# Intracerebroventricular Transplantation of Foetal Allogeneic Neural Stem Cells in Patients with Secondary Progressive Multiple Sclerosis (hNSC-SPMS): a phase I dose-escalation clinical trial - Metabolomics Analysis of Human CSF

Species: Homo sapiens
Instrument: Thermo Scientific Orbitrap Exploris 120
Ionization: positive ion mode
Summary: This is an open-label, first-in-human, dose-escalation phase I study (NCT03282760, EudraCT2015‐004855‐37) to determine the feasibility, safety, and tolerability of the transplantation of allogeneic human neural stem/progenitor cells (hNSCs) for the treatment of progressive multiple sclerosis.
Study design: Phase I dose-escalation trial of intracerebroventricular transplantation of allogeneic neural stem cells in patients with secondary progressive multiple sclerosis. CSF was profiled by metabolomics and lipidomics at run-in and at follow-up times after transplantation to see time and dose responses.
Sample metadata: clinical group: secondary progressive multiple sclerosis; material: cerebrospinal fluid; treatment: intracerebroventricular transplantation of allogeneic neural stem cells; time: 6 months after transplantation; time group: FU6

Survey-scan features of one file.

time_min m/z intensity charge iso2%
1.22 217.0032 5.6e4 - -
1.23 100.0141 1.5e5 - -
1.23 91.0276 5.4e4 - -
1.24 234.9470 1.2e5 - -
1.25 130.0080 8.1e4 - -
1.27 114.9717 1.8e5 - -
1.27 267.2683 4.5e4 - -
1.27 156.9660 1.6e5 - -
1.27 96.9610 4.7e4 - -
1.29 152.0706 2.6e5 - -
1.30 345.1293 8.9e4 - -
1.30 328.1028 8.8e4 - -
1.30 112.5198 5.5e4 - -
1.30 171.9930 4.5e5 - -
1.30 148.9770 3.5e5 - -
1.30 87.0806 2.3e5 - -
1.30 200.9722 1.9e5 - -
1.30 101.5089 1.6e5 - -
1.30 292.3757 1.2e5 - -
1.30 154.9669 6.5e4 - -
1.31 130.9665 3.7e5 - -
1.31 111.9685 8.5e4 - -
1.32 350.0847 6.6e4 - -
1.32 243.1955 4.4e4 - -
1.32 158.0029 3.7e5 - -
1.32 81.5206 2.9e5 - -
1.32 101.0118 6.2e4 - -
1.32 140.9618 4.4e4 - -
1.33 176.0134 8.9e4 - -
1.33 391.0912 9.5e4 - -
1.33 369.3516 8.5e4 - -
1.33 187.9588 4.3e4 - -
1.34 367.1500 9.4e4 - -
1.35 113.5281 7.4e4 - -
1.35 456.1682 4.0e4 - -
1.35 87.0042 6.0e5 - -
1.36 112.5197 5.0e4 - -
1.36 702.2140 5.0e4 - -
1.36 263.2370 4.9e4 - -
1.36 287.8888 4.0e4 - -
1.38 70.0125 1.4e5 - -
1.38 114.9643 4.4e4 - -
1.38 269.2475 4.1e4 - -
1.38 262.0922 5.5e4 - -
1.38 86.0065 4.2e4 - -
1.39 84.0809 1.0e5 - -
1.39 79.0179 2.2e5 - -
1.39 303.2530 8.6e4 - -
1.39 299.0793 5.1e4 - -
1.40 465.1271 1.8e5 - -
1.40 239.2370 1.1e5 - -
1.40 112.9670 4.7e4 - -
1.40 225.0429 4.2e4 - -
1.40 187.9592 4.1e4 - -
1.40 101.0118 6.8e4 - -
1.40 177.9671 5.1e4 - -
1.41 149.0597 4.7e4 - -
1.41 745.1546 4.2e4 1 -
1.41 141.0911 4.1e4 - -
1.41 167.9634 1.2e5 - -
1.42 142.9619 4.7e4 - -
1.42 135.0805 5.0e4 - -
1.43 121.0843 5.5e4 - -
1.43 629.1956 7.0e4 - -
1.43 170.4879 4.0e4 - -
1.43 139.9633 8.4e4 - -
1.43 88.0232 4.0e4 - -
1.44 77.9988 3.8e5 - -
1.44 183.9885 7.5e4 - -
1.44 362.2255 7.4e4 - -
1.45 299.0618 9.7e4 - -
1.45 99.5313 1.2e5 - -
1.45 148.0185 5.3e4 - -
1.45 282.9104 4.1e4 - -
1.46 120.0809 5.8e5 - -
1.46 184.4854 4.9e4 - -
1.46 83.0605 4.7e4 - -
1.46 97.5146 5.8e5 - -
1.46 159.9647 8.8e4 - -
1.47 112.5197 5.2e4 - -
1.47 146.0529 6.6e4 - -
1.48 159.9692 5.5e5 - -
1.48 448.1170 4.5e4 - -
1.48 100.0759 4.7e5 - -
1.48 283.2632 2.4e5 - -
1.48 389.1119 1.3e5 - -
1.48 143.0396 8.7e4 - -
1.48 537.1498 6.8e4 - -
1.48 171.9591 6.7e4 - -
1.48 180.9898 8.6e4 - -
1.49 182.9618 5.0e4 - -
1.50 341.3051 1.2e5 - -
1.50 112.5197 4.7e4 - -
1.51 149.0449 1.0e5 - -
1.52 99.0139 6.6e5 - -
1.52 119.0857 5.0e5 - -
1.52 161.9696 5.6e4 - -
1.52 188.0004 4.7e4 - -
1.53 143.9590 5.9e4 - -
1.54 99.0125 2.0e5 - -
